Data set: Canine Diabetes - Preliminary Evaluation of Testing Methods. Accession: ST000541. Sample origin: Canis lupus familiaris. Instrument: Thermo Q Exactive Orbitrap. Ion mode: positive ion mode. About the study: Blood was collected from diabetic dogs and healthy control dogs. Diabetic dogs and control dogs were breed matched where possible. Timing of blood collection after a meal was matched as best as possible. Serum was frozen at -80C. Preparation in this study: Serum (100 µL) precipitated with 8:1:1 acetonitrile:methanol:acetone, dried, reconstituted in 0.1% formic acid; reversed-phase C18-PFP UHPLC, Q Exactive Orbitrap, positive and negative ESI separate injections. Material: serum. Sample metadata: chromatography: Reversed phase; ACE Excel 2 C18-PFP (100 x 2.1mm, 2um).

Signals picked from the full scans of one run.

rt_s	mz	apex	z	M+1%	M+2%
3	149.0818	9.0e5	-	-	-
3	161.0817	6.2e5	-	-	-
4	127.0723	1.3e6	-	-	-
4	126.0772	4.6e5	-	-	-
4	127.0613	4.3e5	-	-	-
4	154.0832	3.4e5	-	-	-
4	153.0515	3.1e5	-	-	-
4	152.0675	3.1e5	-	-	-
4	156.0511	3.0e5	-	-	-
4	137.0566	2.5e5	-	-	-
4	103.0613	2.4e5	-	-	-
4	153.0885	2.4e5	-	-	-
4	166.0832	1.9e5	-	-	-
4	429.3717	1.4e6	-	-	-
4	780.5519	1.2e6	1	56	-
4	782.5671	1.2e6	1	45	-
4	786.5980	1.2e6	1	35	-
4	806.5678	9.7e5	1	44	-
4	247.1659	9.6e5	-	-	-
4	128.1181	9.5e5	-	-	-
4	146.9800	9.2e5	-	-	-
4	808.5825	8.6e5	1	44	-
4	417.7390	8.2e5	-	-	-
4	420.7617	8.0e5	2	38	-
4	788.6140	7.2e5	1	65	-
4	431.7546	6.8e5	2	39	-
4	126.1024	6.3e5	-	-	-
4	242.2836	5.1e5	-	-	-
4	87.0916	5.1e5	-	-	-
4	86.0964	4.8e5	-	-	-
4	421.7715	4.3e5	-	-	-
4	810.5984	4.0e5	-	-	-
4	166.0973	3.7e5	-	-	-
4	121.0507	3.6e5	-	-	-
4	812.6148	3.6e5	-	-	-
4	369.3504	3.1e5	-	-	-
4	97.0760	3.0e5	-	-	-
4	140.0817	3.0e5	-	-	-
4	87.0553	2.9e5	-	-	-
4	756.5523	2.9e5	-	-	-
4	125.0818	2.8e5	-	-	-
4	140.0567	2.7e5	-	-	-
4	127.0978	2.2e5	-	-	-
4	151.0982	1.9e5	-	-	-
4	169.0941	1.9e5	-	-	-
4	139.9876	1.1e6	-	-	-
4	282.9095	9.8e5	1	18	-
4	130.5331	9.6e5	-	-	-
4	418.7459	9.3e5	2	36	-
4	104.1069	8.3e5	-	-	-
4	105.0421	6.2e5	-	-	-
4	103.0864	5.4e5	-	-	-
4	430.7474	5.4e5	2	58	-
4	132.0354	5.3e5	-	-	-
4	120.0147	4.9e5	-	-	-
4	133.5299	4.2e5	-	-	-
4	228.0070	3.7e5	-	-	-
4	125.0707	3.5e5	-	-	-
4	405.7443	2.7e5	-	-	-
4	478.3294	2.6e5	-	-	-
4	108.5178	2.5e5	-	-	-
4	115.0862	2.5e5	-	-	-
4	432.7629	2.4e5	-	-	-
4	254.9144	2.3e5	-	-	-
4	143.0811	2.3e5	-	-	-
4	70.9911	2.2e5	-	-	-
4	433.7703	2.2e5	-	-	-
4	171.1488	2.2e5	-	-	-
4	142.9910	2.2e5	-	-	-
4	131.0814	2.1e5	-	-	-
4	119.5170	1.8e5	-	-	-
4	226.0115	7.7e5	-	-	-
4	100.0109	7.0e5	-	-	-
4	91.0084	6.3e5	-	-	-
4	77.5001	5.7e5	-	-	-
4	100.0138	5.7e5	-	-	-
4	140.9955	5.6e5	-	-	-
4	113.5181	5.5e5	-	-	-
4	163.9908	5.5e5	-	-	-
4	101.5086	4.8e5	-	-	-
4	103.0317	4.6e5	-	-	-
4	118.0278	4.2e5	-	-	-
4	92.5032	4.0e5	-	-	-
4	91.0056	3.8e5	-	-	-
4	205.0167	3.8e5	-	-	-
4	78.9988	3.2e5	-	-	-
4	188.9781	3.1e5	-	-	-
4	122.0964	2.8e5	-	-	-
4	185.9824	2.7e5	-	-	-
4	133.0328	2.6e5	-	-	-
4	145.9540	2.6e5	-	-	-
4	122.9638	2.3e5	-	-	-
4	223.0140	1.9e5	-	-	-
4	190.9778	1.8e5	-	-	-
4	119.0253	1.2e6	-	-	-
4	104.0301	1.2e6	-	-	-
4	148.4741	1.1e6	-	-	-
4	287.8881	1.1e6	-	-	-
4	139.9628	9.9e5	-	-	-
4	162.9978	9.5e5	-	-	-
4	112.9665	7.6e5	-	-	-
4	200.9953	7.1e5	-	-	-
4	152.9945	6.5e5	-	-	-
4	107.5172	6.5e5	-	-	-
4	154.4853	6.3e5	-	-	-
4	174.9984	6.2e5	-	-	-
4	153.9929	5.9e5	-	-	-
4	300.9197	5.9e5	-	-	-
4	87.0041	5.7e5	-	-	-
4	137.9873	5.0e5	-	-	-
4	197.0005	5.0e5	-	-	-
4	105.5197	4.8e5	-	-	-
4	168.9874	4.4e5	-	-	-
4	77.0009	4.4e5	-	-	-
4	163.4908	4.1e5	-	-	-
4	327.9178	4.0e5	-	-	-
4	201.9905	3.9e5	-	-	-
4	196.0166	3.9e5	-	-	-
4	138.4950	3.7e5	-	-	-
4	108.0154	3.6e5	-	-	-
4	234.9560	3.2e5	-	-	-
4	131.9741	3.1e5	-	-	-
4	170.4690	2.9e5	-	-	-
4	271.9157	2.8e5	-	-	-
4	147.9757	2.8e5	-	-	-
4	119.5226	2.8e5	-	-	-
4	100.0756	2.5e5	-	-	-
4	96.5145	2.3e5	-	-	-
4	72.9369	1.8e5	-	-	-
4	78.5004	1.8e5	-	-	-
4	155.9737	1.7e5	-	-	-
4	130.5214	8.6e5	-	-	-
4	195.9930	5.9e5	-	-	-
4	116.5239	4.8e5	-	-	-
4	119.0135	3.9e5	-	-	-
4	167.9981	3.2e5	-	-	-
4	125.5294	3.2e5	-	-	-
4	149.9876	2.9e5	-	-	-
4	139.0177	2.9e5	-	-	-
4	147.9703	2.7e5	-	-	-
4	223.9877	2.6e5	-	-	-
4	108.0229	1.9e5	-	-	-
5	130.9661	1.2e6	-	-	-
5	126.9718	3.0e5	-	-	-
6	172.9768	2.1e5	-	-	-
7	84.0444	1.8e5	-	-	-
9	163.0454	1.8e5	-	-	-
9	87.0441	1.1e6	1	5	7
9	95.0855	1.8e5	-	-	-
9	186.9559	2.9e5	-	-	-
9	130.0862	1.8e5	-	-	-
10	96.0025	1.8e5	-	-	-
10	94.0054	5.0e5	-	-	-
10	97.0648	2.8e5	-	-	-
11	143.1064	9.5e5	1	9	-
11	125.0960	5.6e5	-	-	-
11	88.0757	5.4e5	1	5	-
11	85.0648	4.1e5	-	-	-
11	141.1272	1.8e5	-	-	-
11	127.0752	6.0e5	-	-	-
11	114.0549	4.6e5	-	-	-
11	99.0804	3.9e5	-	-	-
11	139.1116	3.0e5	-	-	-
11	86.0600	2.4e5	-	-	-
11	81.0699	1.7e5	-	-	-
11	127.1116	3.9e5	-	-	-
11	85.0284	3.7e5	-	-	-
11	113.0596	8.1e5	-	-	-
11	200.9952	6.8e5	-	-	-
11	157.1220	4.9e5	-	-	-
11	113.0960	4.8e5	1	7	-
11	171.1376	2.9e5	-	-	-
12	111.0803	5.9e5	1	9	-
12	128.0704	2.7e5	-	-	-
12	117.0545	3.9e5	-	-	-
12	125.0596	2.7e5	-	-	-
12	109.1011	3.0e5	-	-	-
12	155.1064	2.2e5	-	-	-
13	141.0908	4.6e5	-	-	-
13	102.0912	3.3e5	1	7	-
13	139.0752	2.5e5	-	-	-
13	131.0701	2.0e5	-	-	-
14	88.0393	2.9e5	-	-	-
14	111.0439	2.4e5	-	-	-
14	99.0441	4.8e5	-	-	-
14	157.0857	2.4e5	-	-	-
14	116.0705	3.1e5	-	-	-
15	102.0548	3.4e5	-	-	-
15	143.0701	2.9e5	-	-	-
15	119.0814	1.3e6	1	5	-
15	103.0389	2.4e5	-	-	-
16	100.0392	2.9e5	-	-	-
17	129.0547	3.6e5	-	-	-
17	115.0389	2.6e5	-	-	-
19	120.0766	1.8e5	-	-	-
19	177.9794	3.6e5	-	-	-
25	135.9452	2.1e5	-	-	-
25	116.0525	1.8e5	-	-	-
30	98.9842	2.2e5	-	-	-
30	139.9820	6.7e5	-	-	-
30	161.9689	2.0e5	-	-	-
31	150.0139	4.4e5	-	-	-
31	83.0216	2.0e5	-	-	-
32	136.9530	6.2e5	-	-	-
33	116.9661	2.1e5	-	-	-
33	122.0191	5.0e5	-	-	-
33	157.9736	2.7e5	-	-	-
34	138.0340	2.1e5	-	-	-
34	139.9631	4.9e5	-	-	-
34	89.0346	2.7e5	-	-	-
34	118.9425	1.0e6	-	-	-
34	143.0393	4.0e5	-	-	-
34	97.0076	3.0e5	-	-	-
34	152.9969	2.8e5	-	-	-
34	132.0034	2.3e5	-	-	-
34	119.0010	2.1e5	-	-	-
34	125.0024	4.2e5	-	-	-
34	142.9774	3.0e5	-	-	-
35	176.0131	3.5e5	-	-	-
35	148.0182	7.6e5	1	10	-
35	106.9918	5.5e5	-	-	-
35	72.0087	3.4e5	-	-	-
35	177.9573	2.9e5	-	-	-
35	248.8999	2.8e5	-	-	-
35	161.0497	1.8e5	-	-	-
35	134.9865	4.3e5	-	-	-
35	187.9863	3.8e5	-	-	-
35	169.9757	2.7e5	-	-	-
35	195.9678	2.5e5	-	-	-
35	147.1683	2.0e5	-	-	-
35	190.9790	1.8e5	-	-	-
35	73.5317	2.1e5	-	-	-
35	130.0078	1.3e6	-	-	-
35	80.0160	4.8e5	-	-	-
35	109.0416	2.9e5	-	-	-
35	211.0021	2.4e5	-	-	-
35	230.8892	2.1e5	-	-	-
35	112.0230	2.0e5	-	-	-
35	105.0209	2.0e5	-	-	-
36	88.5208	8.6e5	-	-	-
36	90.0198	6.9e5	-	-	-
36	113.5285	4.9e5	-	-	-
36	100.5291	4.6e5	-	-	-
36	186.0263	3.3e5	-	-	-
36	152.0357	3.0e5	-	-	-
36	152.9682	2.6e5	-	-	-
36	83.0215	2.4e5	-	-	-
36	104.5232	1.1e6	-	-	-
36	146.0295	8.7e5	1	16	-
36	153.0326	4.5e5	-	-	-
36	169.0455	4.5e5	-	-	-
36	156.0137	4.0e5	-	-	-
36	112.0061	3.9e5	-	-	-
36	82.5186	3.6e5	-	-	-
36	84.0099	2.6e5	-	-	-
36	83.0129	2.5e5	-	-	-
36	120.0443	2.2e5	-	-	-
36	113.0308	2.2e5	-	-	-
36	98.5232	1.8e5	-	-	-
36	222.8987	1.8e5	-	-	-
36	133.9833	7.8e5	-	-	-
36	171.0058	7.3e5	-	-	-
36	116.0018	7.3e5	-	-	-
36	79.5162	5.2e5	-	-	-
36	111.5408	4.6e5	-	-	-
36	102.5182	3.9e5	-	-	-
36	94.0451	3.7e5	-	-	-
36	93.0240	3.7e5	-	-	-
36	102.5322	3.0e5	-	-	-
36	83.0374	2.7e5	-	-	-
36	131.9684	2.7e5	-	-	-
36	291.9644	2.6e5	-	-	-
36	88.5283	2.6e5	-	-	-
36	107.0006	2.5e5	-	-	-
36	213.0177	2.4e5	-	-	-
36	117.5416	2.2e5	-	-	-
36	165.9996	2.1e5	-	-	-
36	103.5259	2.0e5	-	-	-
36	114.5307	2.0e5	-	-	-
36	116.5282	2.0e5	-	-	-
36	168.0093	1.9e5	-	-	-
36	127.0464	1.8e5	-	-	-
36	169.9821	1.8e5	-	-	-
36	106.5389	8.4e5	-	-	-
36	86.0257	5.1e5	-	-	-
36	271.9157	4.8e5	-	-	-
36	186.0183	4.6e5	-	-	-
36	131.4808	3.9e5	-	-	-
36	93.5129	3.7e5	-	-	-
36	95.0308	3.5e5	-	-	-
36	109.0342	2.7e5	-	-	-
36	329.9271	2.7e5	-	-	-
36	204.0287	2.6e5	-	-	-
36	107.5229	2.5e5	-	-	-
36	175.9843	2.4e5	-	-	-
36	121.9917	2.3e5	-	-	-
36	120.0388	2.2e5	-	-	-
36	128.9820	2.2e5	-	-	-
36	115.0283	2.1e5	-	-	-
36	136.0078	2.1e5	-	-	-
36	74.0075	2.0e5	-	-	-
36	186.9703	2.0e5	-	-	-
36	180.0175	2.0e5	-	-	-
36	189.0165	1.9e5	-	-	-
36	210.9502	1.9e5	-	-	-
36	132.4887	6.5e5	-	-	-
36	139.0177	4.1e5	-	-	-
36	82.0191	4.0e5	-	-	-
36	257.9765	3.8e5	-	-	-
36	92.0236	3.6e5	-	-	-
36	83.5359	3.6e5	-	-	-
36	163.5019	3.5e5	-	-	-
36	259.9366	3.3e5	-	-	-
36	106.0040	3.3e5	-	-	-
36	80.9881	2.9e5	-	-	-
36	186.0071	2.4e5	-	-	-
36	118.9838	2.2e5	-	-	-
37	70.5143	1.4e6	-	-	-
37	93.0153	1.4e6	-	-	-
37	154.4967	1.1e6	2	14	-
37	83.5170	8.5e5	-	-	-
37	86.9926	7.8e5	-	-	-
37	163.0024	7.4e5	-	-	-
37	123.4834	6.2e5	-	-	-
37	94.5209	6.1e5	-	-	-
37	140.0015	5.9e5	-	-	-
37	151.9939	5.4e5	-	-	-
37	126.9831	5.1e5	-	-	-
37	158.0119	4.9e5	-	-	-
37	114.4781	4.7e5	-	-	-
37	149.9524	4.7e5	-	-	-
37	198.9623	3.8e5	-	-	-
37	133.9762	3.3e5	-	-	-
37	146.4993	2.8e5	-	-	-
37	365.3876	2.8e5	-	-	-
37	96.5258	2.8e5	-	-	-
37	122.5468	2.4e5	-	-	-
37	76.5152	2.3e5	-	-	-
37	91.5422	2.2e5	-	-	-
37	144.4983	2.1e5	-	-	-
37	233.9658	2.1e5	-	-	-
37	207.9675	2.1e5	-	-	-
37	190.9439	1.8e5	-	-	-
37	88.5248	1.1e6	-	-	-
37	106.9630	9.9e5	-	-	-
37	72.0089	8.1e5	-	-	-
37	88.9526	7.7e5	-	-	-
37	216.9501	6.9e5	1	11	18
37	176.9707	5.1e5	-	-	-
37	132.9979	5.0e5	-	-	-
37	155.5045	4.8e5	-	-	-
37	239.9658	4.7e5	-	-	-
37	208.9546	4.3e5	-	-	-
37	89.1075	3.7e5	-	-	-
37	124.9736	3.5e5	-	-	-
37	260.9228	3.3e5	-	-	-
37	89.0252	3.0e5	-	-	-
37	134.9579	3.0e5	-	-	-
37	122.4755	3.0e5	-	-	-
37	145.4912	3.0e5	-	-	-
37	234.9606	3.0e5	-	-	-
37	109.0380	2.9e5	-	-	-
37	274.9487	2.8e5	-	-	-
37	318.4193	2.6e5	-	-	-
37	70.5111	2.0e5	-	-	-
37	95.5229	1.9e5	-	-	-
37	277.9469	1.8e5	-	-	-
37	167.9631	1.8e5	-	-	-
37	140.9165	1.8e5	-	-	-
37	124.9781	1.8e5	-	-	-
37	104.0303	6.1e5	-	-	-
37	236.9202	5.2e5	-	-	-
37	218.9099	5.0e5	-	-	-
37	138.9911	4.7e5	-	-	-
37	231.9702	4.7e5	-	-	-
37	309.4141	4.1e5	-	-	-
37	320.9224	4.0e5	-	-	-
37	374.3927	3.6e5	-	-	-
37	158.9967	3.2e5	-	-	-
37	151.9495	3.0e5	-	-	-
37	71.0106	2.7e5	-	-	-
37	296.9700	2.6e5	-	-	-
37	439.3711	2.3e5	-	-	-
37	430.3664	2.3e5	-	-	-
37	300.4092	2.1e5	-	-	-
37	89.0213	2.0e5	-	-	-
37	109.5203	2.0e5	-	-	-
37	362.8853	9.8e5	-	-	-
37	474.8328	7.0e5	-	-	-
37	133.0969	6.0e5	-	-	-
37	385.9012	5.7e5	-	-	-
37	72.0808	1.8e5	-	-	-
38	412.8619	8.7e5	-	-	-
38	480.8495	7.2e5	-	-	-
38	542.8201	3.3e5	-	-	-
38	610.8056	2.5e5	-	-	-
38	193.9733	1.3e6	-	-	-
38	486.8663	1.3e6	1	11	-
38	554.8539	9.6e5	1	10	7
38	548.8366	6.3e5	-	-	-
